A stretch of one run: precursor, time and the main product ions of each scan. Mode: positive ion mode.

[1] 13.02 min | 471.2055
83.048 100
84.051 6
173.061 15
174.065 6
183.064 6
191.069 10
192.073 5
209.081 5
277.103 5
278.103 4

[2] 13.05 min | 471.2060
83.048 100
84.052 7
95.011 5
105.033 4
123.045 5
173.061 19
183.061 3
191.072 11
209.082 6
373.124 4

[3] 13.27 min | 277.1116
79.055 7
83.049 100
133.068 6
140.993 6
151.074 6
169.014 12
197.017 6
215.022 7
225.018 11
227.004 8

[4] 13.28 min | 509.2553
83.049 100
84.051 8
147.088 6
151.074 19
161.095 6
173.129 5
181.121 6
311.119 5
315.118 7
337.273 11

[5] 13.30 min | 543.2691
81.068 2
83.049 100
83.077 4
84.052 6
151.075 14
181.121 19
182.126 4
183.065 4
247.135 4
345.127 3

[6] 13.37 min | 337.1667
79.054 3
81.070 3
83.049 100
84.052 4
123.045 28
137.059 6
163.076 3
165.058 14
169.042 3
239.088 14

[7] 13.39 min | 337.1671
83.049 100
84.051 11
88.111 7
105.032 3
123.045 37
124.047 6
137.058 7
165.055 8
183.068 4
239.090 14

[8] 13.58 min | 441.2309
83.049 85
133.062 18
151.075 100
152.077 15
181.123 10
233.128 7
241.127 6
247.129 7
361.089 7
383.150 12

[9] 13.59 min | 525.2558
83.049 100
84.052 4
151.074 13
180.064 37
181.070 5
181.123 7
247.131 4
312.122 15
330.134 15
331.142 4

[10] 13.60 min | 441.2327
83.048 61
109.062 4
133.065 4
151.075 100
152.078 14
153.079 4
181.121 14
226.087 4
368.118 6
383.145 13

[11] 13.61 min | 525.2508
83.049 100
84.052 5
135.115 5
151.076 11
180.066 36
181.070 3
181.123 7
247.132 4
312.122 10
330.134 14

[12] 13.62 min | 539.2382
83.049 100
84.052 6
123.044 6
127.074 7
165.054 7
181.121 11
183.065 50
184.066 9
225.150 5
407.204 7

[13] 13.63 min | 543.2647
83.049 100
84.052 6
151.074 5
181.124 15
327.121 6
345.133 5
347.114 8
427.174 11
428.177 3
445.185 5

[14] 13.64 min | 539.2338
83.048 100
105.032 6
123.044 11
135.116 5
165.053 7
181.124 16
183.066 58
184.067 7
225.148 7
407.223 6

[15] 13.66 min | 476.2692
83.049 28
127.074 7
133.064 8
147.079 7
151.075 100
152.078 14
259.130 5
273.148 6
423.214 4
441.227 6

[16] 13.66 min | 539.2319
83.049 100
105.033 6
123.043 11
151.075 6
165.053 14
181.123 15
183.065 75
184.067 18
225.149 8
407.210 8

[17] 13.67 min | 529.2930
83.048 100
84.053 7
151.075 59
152.079 7
181.119 9
183.064 54
231.136 8
247.133 10
249.148 20
333.132 19

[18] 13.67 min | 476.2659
83.048 31
133.064 6
151.076 100
151.121 4
152.080 13
259.134 4
273.143 8
275.121 5
277.147 5
441.231 7

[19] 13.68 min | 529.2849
83.048 100
84.052 6
151.074 82
152.077 8
183.065 51
184.069 7
231.137 8
249.147 22
315.124 7
333.131 20

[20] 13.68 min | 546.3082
83.048 100
84.050 17
135.114 12
151.074 44
181.124 23
183.064 41
247.133 7
249.145 14
333.133 14
431.208 9

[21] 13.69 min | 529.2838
83.049 100
151.075 68
183.065 67
184.070 7
231.139 10
247.135 7
249.149 21
315.121 17
333.134 19
334.131 7

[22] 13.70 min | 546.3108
83.048 100
84.052 17
151.077 42
152.078 9
181.121 22
183.066 47
247.136 9
249.149 29
333.133 21
431.208 16

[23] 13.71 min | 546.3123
83.049 100
84.052 11
151.075 66
181.123 20
183.065 40
231.132 10
247.133 12
249.148 35
315.118 9
333.129 24

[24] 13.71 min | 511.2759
83.048 77
151.075 100
151.133 3
173.056 4
181.121 7
231.137 18
249.149 71
313.143 3
315.124 3
412.208 5

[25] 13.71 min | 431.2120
83.048 100
95.084 9
123.043 26
151.076 18
183.066 68
259.127 14
261.216 11
273.093 9
315.127 9
335.259 36

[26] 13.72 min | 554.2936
83.049 100
181.122 27
183.063 7
299.144 7
321.133 12
323.112 12
421.183 22
439.186 11
501.253 8
519.256 18

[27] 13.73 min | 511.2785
83.048 66
84.054 4
151.075 100
181.122 5
231.138 16
249.149 86
257.074 4
315.121 4
412.211 6
511.279 7

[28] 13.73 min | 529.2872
83.049 100
151.075 73
152.077 9
181.121 9
183.065 52
231.137 9
247.127 8
249.147 16
315.120 7
333.135 16

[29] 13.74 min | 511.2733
83.049 77
84.050 6
133.063 4
151.075 100
181.121 7
231.137 16
249.148 79
315.126 5
412.209 8
492.268 4

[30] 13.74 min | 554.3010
83.049 100
135.112 10
181.121 34
219.137 11
321.133 13
323.117 9
421.184 34
439.199 11
519.260 25
520.264 17

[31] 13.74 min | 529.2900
83.049 100
84.052 8
151.074 66
152.077 11
181.121 7
183.065 33
231.137 6
249.148 14
315.119 7
333.126 10

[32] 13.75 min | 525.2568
83.049 100
84.052 7
151.075 12
152.081 2
181.123 12
261.107 4
263.123 2
309.111 3
327.146 2
331.115 2

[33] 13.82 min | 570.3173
83.049 74
151.075 71
181.125 10
224.092 100
225.095 10
247.131 24
249.145 17
304.151 14
322.162 29
374.159 10

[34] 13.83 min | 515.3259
83.049 39
151.076 95
152.078 12
181.123 5
231.136 21
249.148 100
250.152 14
261.220 16
262.227 6
271.129 9

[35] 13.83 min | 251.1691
81.033 5
81.069 4
83.049 100
84.052 9
95.013 23
109.065 7
133.064 6
147.080 5
151.075 37
152.078 7

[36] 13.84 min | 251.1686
81.033 4
83.049 100
84.052 10
95.012 23
105.070 4
109.064 7
133.065 6
147.080 4
151.075 37
152.078 6

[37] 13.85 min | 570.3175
83.049 80
151.075 76
181.122 10
224.091 100
225.098 12
247.132 20
249.147 10
304.153 10
322.166 23
356.147 8

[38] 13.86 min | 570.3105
83.048 70
151.075 77
152.079 7
181.122 9
224.091 100
225.097 8
247.134 24
249.147 11
304.154 11
322.163 23

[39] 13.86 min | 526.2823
83.049 100
84.052 6
95.012 3
151.075 36
152.076 4
180.065 37
181.122 4
231.137 4
249.145 4
278.137 4

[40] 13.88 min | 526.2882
83.049 100
84.052 6
151.076 32
152.079 3
180.065 31
181.122 3
231.136 5
249.150 5
278.138 7
330.135 3

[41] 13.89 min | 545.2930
83.049 100
84.052 10
151.075 65
166.087 10
180.067 14
181.121 17
183.065 34
249.147 20
348.145 11
446.215 15

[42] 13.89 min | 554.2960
83.049 100
84.052 8
135.116 11
181.122 26
321.129 14
323.111 15
421.184 33
439.195 12
501.251 12
519.255 20

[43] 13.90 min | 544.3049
83.049 100
84.053 8
151.075 46
180.064 12
181.124 12
183.064 28
249.148 14
278.136 8
348.144 8
446.214 12

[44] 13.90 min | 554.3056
83.048 100
135.117 11
181.123 43
321.137 10
323.109 10
341.123 19
421.184 36
422.192 13
439.192 13
519.253 20

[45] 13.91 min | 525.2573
83.049 100
84.052 9
95.013 4
151.075 26
152.075 3
180.065 39
181.124 3
243.104 3
249.147 5
278.137 11

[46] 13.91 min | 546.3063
83.050 76
151.075 100
152.079 13
166.088 10
181.121 13
183.065 91
247.135 14
249.148 26
281.131 9
300.117 15

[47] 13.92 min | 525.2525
83.049 100
84.052 6
95.012 4
151.075 25
180.066 35
181.069 3
181.124 3
231.139 3
243.101 3
278.136 12

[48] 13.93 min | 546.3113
83.049 61
151.075 100
152.077 14
181.124 11
183.066 75
184.068 14
231.138 14
249.149 32
281.141 12
300.122 10

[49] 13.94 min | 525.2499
83.049 100
84.052 5
95.011 3
151.075 22
180.065 36
181.124 4
239.106 3
243.100 3
249.147 3
278.139 13

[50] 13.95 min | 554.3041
83.050 100
181.122 32
321.135 15
323.109 22
341.120 35
421.183 35
422.188 12
439.194 17
501.242 19
519.261 15

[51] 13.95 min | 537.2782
83.049 100
84.051 6
141.056 9
181.123 20
184.074 5
321.134 11
323.113 17
341.123 19
421.185 13
501.244 5

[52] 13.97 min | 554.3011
83.049 100
181.124 35
321.131 16
323.112 21
341.124 24
421.187 40
422.185 14
439.197 14
501.249 15
519.257 18

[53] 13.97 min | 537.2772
83.049 100
84.052 6
135.117 5
141.058 6
181.122 21
321.134 11
323.113 16
341.122 22
342.127 5
421.184 10

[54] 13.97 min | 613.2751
83.049 67
151.074 29
181.123 29
266.102 100
267.107 23
398.162 39
416.174 25
553.237 71
581.247 47
582.235 29

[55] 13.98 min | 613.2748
83.049 80
181.121 24
247.124 18
266.102 95
380.154 20
398.160 23
416.178 24
553.240 100
554.242 27
581.230 67

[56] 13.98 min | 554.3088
83.049 100
181.124 31
321.137 13
323.112 19
341.124 39
403.176 9
421.182 42
439.194 21
501.245 15
519.257 18

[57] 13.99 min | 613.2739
83.048 75
151.073 17
181.121 21
266.103 100
267.111 20
416.165 44
553.242 92
554.238 24
581.235 70
582.232 27

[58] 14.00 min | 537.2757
83.049 100
84.052 7
181.121 15
184.072 4
321.129 12
323.115 16
341.121 22
342.129 5
403.175 5
421.184 8

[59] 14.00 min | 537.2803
83.049 100
84.051 7
141.055 6
181.121 19
184.076 5
321.128 15
323.114 12
341.124 18
342.120 5
421.183 8

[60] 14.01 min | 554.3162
83.049 100
181.122 38
321.134 17
323.114 17
341.122 36
421.189 36
439.195 22
501.244 20
519.258 19
520.260 9

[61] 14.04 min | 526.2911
83.049 100
84.052 7
151.075 34
180.066 14
181.120 7
183.064 3
247.133 7
249.148 4
278.134 3
330.129 7

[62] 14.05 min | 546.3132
83.049 100
151.074 77
152.081 11
181.123 21
183.065 49
247.132 10
249.148 23
281.140 28
300.115 18
349.134 8

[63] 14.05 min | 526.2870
83.049 100
84.052 6
151.075 36
152.078 4
180.066 14
181.122 7
231.135 4
247.133 8
249.149 4
330.131 4

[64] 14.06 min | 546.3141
83.049 100
151.074 79
152.080 9
181.122 23
183.065 71
184.068 10
231.138 14
249.145 30
281.136 36
300.122 13

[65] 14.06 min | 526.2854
83.049 100
84.052 5
151.074 42
152.076 3
180.065 16
181.123 6
231.134 3
247.133 8
249.146 4
330.133 7

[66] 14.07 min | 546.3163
83.049 94
84.050 13
151.074 100
152.078 9
181.123 23
183.064 81
249.150 21
250.149 10
281.136 44
300.118 9

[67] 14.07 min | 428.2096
82.077 7
83.049 100
84.053 14
84.076 8
91.052 8
95.011 7
135.117 7
151.075 23
315.322 9
316.094 9

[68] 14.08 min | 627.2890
83.049 100
151.075 48
181.123 44
249.141 55
263.175 22
266.101 99
364.177 39
412.192 17
467.299 16
625.301 17

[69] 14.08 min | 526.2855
83.049 100
84.053 5
151.075 51
152.079 5
180.065 20
181.122 5
231.137 4
247.130 12
249.146 5
330.134 9

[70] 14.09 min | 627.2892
83.048 64
151.073 100
181.122 57
249.145 57
266.101 86
267.110 22
292.132 18
364.173 84
403.258 19
625.244 19

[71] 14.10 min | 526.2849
83.049 100
84.052 5
151.076 49
152.080 4
180.065 21
231.135 4
247.132 15
249.146 5
312.121 4
330.133 8

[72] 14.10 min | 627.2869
83.049 68
151.075 59
181.123 37
246.106 11
249.151 27
266.098 100
267.100 12
271.103 12
348.189 13
364.178 61

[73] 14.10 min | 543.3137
83.049 100
151.075 100
152.077 8
180.065 12
181.122 14
183.064 47
247.131 16
249.150 27
281.138 28
330.134 7

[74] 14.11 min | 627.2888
83.047 7
151.077 6
181.121 4
249.149 4
266.100 11
364.174 5
414.181 1
432.524 1
625.259 3
627.281 100

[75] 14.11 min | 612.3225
83.049 71
151.074 84
181.123 16
231.138 13
249.152 21
266.104 100
267.105 23
364.179 16
396.175 13
581.237 18

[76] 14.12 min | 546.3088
83.049 34
151.075 100
152.079 9
183.064 95
184.069 11
231.141 7
249.148 37
250.151 7
281.137 50
282.141 11

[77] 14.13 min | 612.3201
83.049 66
151.074 83
152.080 10
181.127 9
231.137 9
249.147 19
266.102 100
267.107 13
364.172 7
581.236 23

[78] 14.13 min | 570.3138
83.049 100
151.075 87
224.092 77
225.092 12
247.130 15
249.151 16
304.157 8
322.164 31
374.164 12
472.236 11

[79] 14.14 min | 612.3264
83.049 46
151.074 96
152.077 10
181.122 10
247.128 9
249.149 26
266.102 100
267.105 20
364.173 17
581.244 16

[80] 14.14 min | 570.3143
83.049 100
151.075 63
181.120 12
224.091 58
225.093 8
247.133 15
249.149 13
304.151 9
322.163 22
374.154 8

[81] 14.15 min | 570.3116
83.048 100
151.075 74
152.077 9
181.122 10
224.090 66
225.095 10
247.132 16
249.147 14
322.168 26
374.157 10

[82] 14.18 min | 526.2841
83.049 100
84.052 4
151.075 30
180.066 22
181.122 8
183.064 7
247.136 5
278.139 6
312.123 15
330.135 10

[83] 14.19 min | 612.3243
83.049 41
151.075 61
181.121 8
249.148 13
264.133 7
266.100 100
267.108 10
364.173 28
396.167 7
581.237 8

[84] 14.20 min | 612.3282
83.049 24
151.075 47
181.120 5
231.133 8
249.148 13
264.120 5
266.102 100
267.106 12
364.175 25
365.185 6

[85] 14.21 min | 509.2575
81.070 3
83.049 100
84.052 5
151.075 21
181.120 10
283.133 4
311.118 6
337.273 4
393.179 3
411.190 3

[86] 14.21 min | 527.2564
83.049 100
84.051 7
151.076 35
180.064 15
181.123 14
183.064 11
247.134 7
312.124 11
330.133 12
428.209 5

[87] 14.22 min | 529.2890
83.049 100
84.052 7
135.116 5
151.075 50
152.077 7
181.122 32
183.064 26
247.133 14
249.147 8
313.139 5

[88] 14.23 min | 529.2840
83.049 100
84.051 6
151.075 52
152.078 6
181.121 27
182.125 5
183.065 27
231.136 6
247.133 15
249.146 9

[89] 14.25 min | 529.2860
81.069 6
83.049 100
84.053 7
151.075 62
152.079 8
181.122 35
183.064 32
231.137 8
247.133 14
249.148 11

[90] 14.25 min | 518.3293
83.049 19
86.096 2
151.073 2
181.120 6
184.072 54
184.134 2
185.077 5
249.157 2
271.130 100
272.133 10

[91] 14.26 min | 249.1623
81.033 4
83.049 100
84.052 5
95.013 21
105.070 4
109.064 7
133.065 6
147.080 6
151.075 36
152.078 4

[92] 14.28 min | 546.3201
83.049 100
151.076 82
152.077 9
181.122 57
182.124 9
183.064 47
231.137 10
247.133 32
249.148 33
281.139 11

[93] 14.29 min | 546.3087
83.049 100
84.053 8
151.075 90
152.079 11
181.122 65
182.126 9
183.065 52
231.137 11
247.132 32
249.148 35

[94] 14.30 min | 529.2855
83.049 100
84.053 7
151.075 70
152.078 8
181.122 40
182.125 6
183.065 35
231.139 6
247.132 20
249.148 12

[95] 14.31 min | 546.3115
83.049 100
151.076 94
181.122 69
182.126 12
183.064 50
231.136 11
247.132 36
248.135 8
249.148 37
281.139 9

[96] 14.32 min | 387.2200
83.049 100
84.053 8
151.076 6
201.163 5
207.100 22
208.107 11
247.139 6
287.164 9
289.141 18
290.138 8

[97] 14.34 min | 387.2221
81.068 12
83.049 100
91.053 6
151.074 5
207.100 22
231.104 5
235.208 6
287.157 9
289.144 23
295.140 7

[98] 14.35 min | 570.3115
83.049 48
151.075 100
152.077 10
181.125 8
224.092 70
225.100 8
231.139 7
249.149 16
322.162 17
374.158 8

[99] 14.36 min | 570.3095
83.049 54
151.076 93
152.078 15
224.091 100
225.094 13
231.137 17
249.150 17
304.154 10
322.163 7
374.156 16

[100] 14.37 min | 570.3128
83.049 50
151.075 100
152.081 9
181.123 7
224.092 85
225.094 9
231.133 11
249.149 14
322.165 20
374.160 7

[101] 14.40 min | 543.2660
83.049 100
84.052 7
151.074 34
152.081 3
181.122 8
183.064 7
345.131 7
363.140 3
445.182 14
446.184 5

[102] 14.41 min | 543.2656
83.049 100
84.051 5
151.075 32
181.124 7
183.063 5
345.131 10
363.141 4
428.209 3
445.186 15
446.184 4

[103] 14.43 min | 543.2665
83.049 100
84.051 5
151.074 26
181.123 7
183.067 5
245.117 3
345.132 7
363.147 3
445.184 18
446.191 5

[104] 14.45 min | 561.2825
83.049 100
84.052 8
151.074 10
181.120 7
183.063 9
263.127 13
345.131 4
365.119 6
445.187 16
446.189 4

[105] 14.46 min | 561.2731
83.049 100
84.052 9
151.074 14
167.069 5
181.123 11
183.066 14
263.127 15
345.130 5
365.122 7
445.182 24

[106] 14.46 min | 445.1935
60.084 9
83.049 100
84.051 10
125.055 6
151.074 12
181.124 7
199.081 8
318.968 8
329.129 8
345.143 8

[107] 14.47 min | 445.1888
83.050 100
84.050 13
126.978 6
151.075 19
179.100 6
201.074 6
263.094 5
271.059 7
275.200 8
299.165 7

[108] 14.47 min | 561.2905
83.049 100
84.053 6
151.074 11
181.122 6
183.064 10
263.128 16
363.141 5
365.119 6
445.189 23
446.191 6

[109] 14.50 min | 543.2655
83.049 100
84.052 6
151.075 17
181.124 4
183.066 6
345.130 8
363.142 5
428.207 6
445.185 20
446.187 6

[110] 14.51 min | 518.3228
83.049 14
86.098 2
104.106 22
105.108 2
181.125 3
184.073 40
271.131 100
272.132 16
473.147 2
518.324 14

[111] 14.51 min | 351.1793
71.048 9
83.048 100
84.053 9
101.069 5
123.046 16
137.060 11
183.062 6
193.176 6
215.066 4
253.105 7

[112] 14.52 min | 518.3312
83.048 24
84.052 4
104.108 33
105.112 3
181.121 6
184.073 55
185.074 3
271.130 100
272.135 16
518.324 23

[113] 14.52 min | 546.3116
83.049 75
84.052 12
151.075 100
152.080 7
181.125 10
183.064 28
231.139 10
249.149 26
281.137 9
333.130 5

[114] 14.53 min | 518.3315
83.049 22
104.107 36
105.108 2
151.078 2
181.122 3
184.073 53
185.074 6
271.131 100
272.136 12
500.312 4

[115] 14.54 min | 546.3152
83.049 79
84.053 7
151.075 100
152.080 7
181.121 7
183.066 25
231.138 12
249.146 28
250.149 6
281.137 7

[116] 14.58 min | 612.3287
83.049 100
84.053 9
151.075 56
152.077 9
181.124 15
247.131 9
249.150 11
266.100 75
267.102 10
364.173 25

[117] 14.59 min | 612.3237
83.049 100
151.075 65
181.119 21
247.131 19
249.149 18
266.104 67
267.106 9
346.164 9
364.175 32
396.179 12

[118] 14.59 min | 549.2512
83.049 100
84.052 12
135.117 21
151.073 33
153.084 13
181.124 21
201.080 17
303.117 38
451.175 19
452.178 13

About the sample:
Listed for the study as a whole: Myoporeae, Eremophila, Bontia daphnoides, Myoporum
MS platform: micrOTOF-Q II
Material: leaf extract
Project: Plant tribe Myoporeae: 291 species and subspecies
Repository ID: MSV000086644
